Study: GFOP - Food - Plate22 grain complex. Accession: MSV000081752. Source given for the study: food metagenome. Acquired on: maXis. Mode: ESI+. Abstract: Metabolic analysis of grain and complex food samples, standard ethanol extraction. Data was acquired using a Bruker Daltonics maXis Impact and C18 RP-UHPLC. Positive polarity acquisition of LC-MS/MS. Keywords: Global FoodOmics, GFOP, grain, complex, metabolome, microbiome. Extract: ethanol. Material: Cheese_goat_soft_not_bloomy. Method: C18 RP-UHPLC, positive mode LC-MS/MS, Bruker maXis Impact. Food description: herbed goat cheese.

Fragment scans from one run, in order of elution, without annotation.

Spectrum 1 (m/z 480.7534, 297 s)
BEGIN PEAKS
136.0739(100)
181.0959(30)
292.1267(21)
86.0959(19)
227.1021(16)
147.0434(15)
457.7222(14)
462.2608(14)
169.1325(14)
137.0774(12)
119.0493(12)
421.1690(11)
337.2491(10)
183.1458(10)
463.2617(9)
275.1002(9)
309.6713(8)
84.0431(8)
381.1985(7)
126.0204(7)
182.0969(7)
127.0856(7)
352.6623(7)
458.2292(7)
129.0606(7)
380.1893(7)
436.7143(7)
331.1618(6)
END PEAKS

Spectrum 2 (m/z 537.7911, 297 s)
BEGIN PEAKS
142.1213(100)
340.2194(44)
120.0797(28)
241.1885(27)
269.1833(26)
227.1001(24)
217.1312(17)
245.1256(17)
166.0848(13)
199.1058(12)
169.0958(10)
471.2189(10)
341.2223(9)
143.1250(9)
316.1619(8)
70.0664(7)
72.0819(5)
270.1859(5)
242.1917(4)
265.1505(4)
141.1016(4)
472.2205(3)
218.1342(3)
326.1678(3)
288.1670(3)
121.0830(3)
443.2244(3)
228.1025(3)
END PEAKS

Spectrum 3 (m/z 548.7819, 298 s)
BEGIN PEAKS
142.1214(100)
143.1248(11)
241.1884(11)
340.2162(7)
269.1820(7)
120.0794(6)
227.0992(4)
217.1315(4)
124.1115(4)
513.2277(3)
136.0739(3)
199.1055(3)
166.0862(3)
536.2408(3)
245.1241(2)
511.2143(2)
270.1892(2)
242.1899(2)
END PEAKS

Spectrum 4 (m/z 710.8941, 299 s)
BEGIN PEAKS
227.1001(100)
686.4261(62)
199.1053(38)
491.2444(36)
326.1673(35)
687.4295(25)
615.3915(22)
265.1518(21)
392.2430(17)
166.0847(15)
253.1633(15)
228.1032(13)
658.4329(12)
400.2303(12)
492.2478(11)
70.0661(11)
587.3954(10)
298.1722(10)
217.1315(10)
516.3239(10)
120.0798(9)
392.7448(9)
616.3934(9)
578.8229(8)
245.1254(8)
343.7171(7)
327.1699(7)
499.2977(6)
END PEAKS

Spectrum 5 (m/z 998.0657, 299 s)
BEGIN PEAKS
998.0657(100)
534.2495(52)
405.2090(50)
258.1057(33)
441.3025(28)
249.1570(23)
730.9438(19)
277.1514(18)
843.4506(17)
882.4843(15)
731.4451(13)
535.2527(13)
136.0745(13)
730.3687(13)
882.9862(13)
421.1673(12)
292.1262(12)
406.2118(12)
101.0706(12)
939.0255(11)
211.1421(10)
939.5267(10)
506.2557(9)
231.1680(9)
230.1110(8)
844.4528(8)
900.4711(8)
883.4871(7)
END PEAKS

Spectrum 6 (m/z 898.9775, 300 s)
BEGIN PEAKS
725.4106(100)
583.3175(76)
489.2325(74)
227.1002(52)
707.4006(41)
726.4138(39)
626.3433(38)
296.1935(32)
340.1831(32)
230.1111(32)
331.1578(31)
584.3204(25)
395.2611(24)
455.2603(20)
708.3990(18)
809.4094(18)
490.2353(18)
263.1394(16)
608.3339(16)
197.1264(16)
496.3073(15)
527.2767(15)
397.2404(14)
199.1058(13)
627.3459(12)
342.1777(12)
430.2245(11)
555.3231(10)
END PEAKS

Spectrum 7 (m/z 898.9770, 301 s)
BEGIN PEAKS
725.4106(100)
583.3173(85)
489.2323(77)
227.1001(60)
707.4000(43)
626.3436(40)
726.4134(39)
296.1938(38)
230.1109(37)
331.1575(35)
340.1830(33)
584.3202(28)
395.2611(26)
455.2604(23)
809.4095(20)
708.3985(20)
263.1396(19)
197.1265(19)
490.2356(18)
608.3337(17)
496.3075(17)
199.1060(17)
397.2406(16)
527.2764(16)
342.1780(15)
627.3468(13)
430.2251(13)
555.3232(11)
END PEAKS

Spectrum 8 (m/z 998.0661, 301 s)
BEGIN PEAKS
998.0655(100)
405.2091(71)
534.2505(66)
258.1056(50)
249.1570(36)
441.3025(34)
277.1516(27)
421.1669(24)
136.0743(22)
843.4505(22)
292.1255(22)
730.9449(20)
101.0709(18)
535.2532(16)
211.1418(16)
730.3672(16)
882.4875(15)
406.2117(15)
882.9838(14)
731.4455(14)
230.1109(12)
506.2556(12)
231.1676(12)
169.1321(12)
939.0253(11)
197.1258(11)
310.2095(10)
442.3055(10)
END PEAKS

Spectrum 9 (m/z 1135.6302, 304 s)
BEGIN PEAKS
755.3518(100)
1108.1113(84)
441.3018(84)
335.1928(82)
1108.6140(79)
307.1982(66)
317.1821(63)
725.3416(57)
1109.1150(57)
305.1821(46)
626.3102(44)
498.2539(43)
737.3395(40)
756.3528(39)
1126.6294(39)
230.1364(32)
421.1678(31)
1135.6279(31)
1126.1250(31)
277.1869(29)
1093.6097(28)
1127.1254(27)
468.2405(26)
1109.6196(26)
1093.1082(26)
353.2031(25)
1094.6492(24)
371.2137(24)
END PEAKS

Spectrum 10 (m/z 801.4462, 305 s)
BEGIN PEAKS
437.1977(100)
169.1318(82)
338.1308(73)
409.2037(62)
342.2348(62)
183.1470(33)
211.1419(32)
438.2006(25)
550.2812(25)
197.1266(21)
410.2062(16)
339.1344(14)
681.4099(14)
681.9125(12)
343.2371(12)
70.0660(12)
607.3022(12)
711.3836(10)
170.1353(9)
799.4693(9)
551.2839(9)
245.1834(8)
310.2082(7)
683.3905(7)
583.3528(7)
367.2305(7)
682.4095(7)
461.2622(7)
END PEAKS

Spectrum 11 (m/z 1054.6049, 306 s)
BEGIN PEAKS
1054.6050(100)
647.3314(47)
292.1256(25)
421.1667(24)
227.1727(22)
441.3016(22)
518.2908(17)
136.0742(17)
648.3344(17)
199.1780(13)
534.2487(13)
956.5311(12)
390.2340(12)
258.1052(11)
939.5238(11)
939.0233(11)
619.3365(10)
843.4489(10)
730.9420(9)
995.5638(9)
996.0654(8)
941.0219(8)
731.4435(8)
407.2604(7)
941.5234(7)
405.2083(6)
211.1415(6)
957.5345(6)
END PEAKS

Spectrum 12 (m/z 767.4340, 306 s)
BEGIN PEAKS
227.0997(100)
491.2437(57)
326.1672(46)
199.1054(33)
728.4719(23)
265.1510(23)
448.7839(20)
492.2471(18)
635.3636(13)
228.1032(13)
298.1722(11)
635.8641(11)
729.4747(11)
449.2856(11)
471.2166(11)
166.0845(10)
629.4055(10)
735.3601(10)
245.1253(9)
217.1308(9)
327.1703(9)
400.2571(9)
473.2332(7)
383.2726(7)
700.4767(6)
522.3167(6)
70.0664(6)
685.3987(5)
END PEAKS
